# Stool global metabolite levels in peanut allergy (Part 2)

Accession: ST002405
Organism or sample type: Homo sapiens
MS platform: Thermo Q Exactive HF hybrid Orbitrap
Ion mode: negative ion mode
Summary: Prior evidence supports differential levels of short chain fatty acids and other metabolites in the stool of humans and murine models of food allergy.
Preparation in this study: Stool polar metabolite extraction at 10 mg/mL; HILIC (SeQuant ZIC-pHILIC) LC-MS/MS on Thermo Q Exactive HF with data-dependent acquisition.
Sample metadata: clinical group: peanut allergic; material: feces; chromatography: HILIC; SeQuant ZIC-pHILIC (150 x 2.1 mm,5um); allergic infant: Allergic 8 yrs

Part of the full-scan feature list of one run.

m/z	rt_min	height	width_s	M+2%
386.076	8.32	8.3e4	11	-
212.092	8.32	8.1e4	16	-
345.050	8.32	6.3e4	11	-
377.076	8.32	6.2e4	11	-
208.973	8.32	4.7e4	11	-
293.114	8.35	1.8e5	14	-
175.061	8.35	1.8e5	17	-
90.027	8.35	9.5e4	39	-
476.109	8.35	7.9e4	8	-
186.991	8.35	7.7e4	14	-
259.072	8.35	7.4e4	16	-
125.035	8.35	7.4e4	6	-
335.146	8.35	7.2e4	13	-
171.138	8.35	7.0e4	6	-
127.039	8.35	6.2e4	8	-
239.103	8.35	5.6e4	8	-
149.071	8.35	5.6e4	8	-
216.099	8.35	5.2e4	13	-
351.064	8.35	4.6e4	16	-
349.081	8.35	4.4e4	14	-
129.018	8.35	4.4e4	14	-
185.022	8.37	2.9e5	13	-
259.130	8.37	2.4e5	31	-
115.076	8.37	1.0e5	15	-
203.030	8.37	9.2e4	14	-
345.964	8.37	6.7e4	6	-
342.167	8.37	6.4e4	43	-
167.035	8.37	6.3e4	11	-
108.049	8.37	6.1e4	8	-
206.996	8.37	5.1e4	15	-
94.963	8.37	4.8e4	13	-
124.974	8.37	4.6e4	17	-
217.108	8.39	2.9e5	16	-
166.054	8.39	2.4e5	29	-
287.125	8.39	2.1e5	21	-
225.064	8.39	1.5e5	20	-
228.099	8.39	1.0e5	38	-
90.970	8.39	9.2e4	18	-
99.044	8.39	7.6e4	16	-
72.992	8.39	7.1e4	19	-
201.124	8.39	7.0e4	17	-
137.104	8.39	6.6e4	16	-
344.183	8.39	6.0e4	15	-
233.154	8.39	5.2e4	15	-
150.048	8.39	5.0e4	8	-
123.901	8.39	4.5e4	43	-
245.139	8.39	4.5e4	13	-
136.040	8.42	1.0e5	13	-
365.090	8.42	9.1e4	16	-
174.985	8.42	6.2e4	24	-
149.060	8.42	6.0e4	28	-
114.935	8.42	5.5e4	11	-
399.108	8.42	4.9e4	11	-
281.045	8.42	4.7e4	11	-
92.021	8.42	4.6e4	35	-
350.109	8.45	1.4e5	18	-
341.088	8.45	7.2e4	18	-
89.038	8.45	7.1e4	51	-
207.104	8.45	6.7e4	9	-
157.014	8.45	5.0e4	8	-
345.967	8.45	5.0e4	7	-
191.056	8.45	4.8e4	28	-
369.134	8.45	4.6e4	13	-
365.156	8.45	4.6e4	9	-
294.119	8.45	4.6e4	15	-
195.050	8.47	7.0e4	18	-
436.194	8.47	5.9e4	12	-
156.066	8.47	4.8e4	18	-
359.085	8.50	1.3e5	12	-
116.928	8.50	1.3e5	18	-
160.061	8.50	1.2e5	26	-
219.080	8.50	1.1e5	18	-
250.951	8.50	1.0e5	14	-
103.998	8.50	7.6e4	12	-
122.024	8.50	6.4e4	7	-
266.152	8.50	6.2e4	18	-
249.098	8.50	5.9e4	13	-
376.135	8.50	5.5e4	13	-
182.043	8.50	5.1e4	10	-
143.046	8.50	5.0e4	13	-
120.050	8.53	1.8e5	15	-
125.015	8.53	1.4e5	10	-
441.172	8.53	1.1e5	17	-
273.109	8.53	1.1e5	29	-
378.115	8.53	1.1e5	15	-
254.104	8.53	9.0e4	10	-
83.013	8.53	8.1e4	15	-
242.078	8.53	7.4e4	12	-
215.067	8.53	7.3e4	18	-
136.040	8.53	6.8e4	9	-
158.045	8.53	6.4e4	19	-
258.056	8.53	4.6e4	13	-
410.178	8.57	1.3e5	14	-
323.030	8.57	1.1e5	12	-
215.056	8.57	9.4e4	17	-
341.121	8.57	9.4e4	17	-
161.045	8.57	8.2e4	13	-
113.034	8.57	6.7e4	10	-
217.071	8.57	6.0e4	16	-
128.035	8.57	6.0e4	16	-
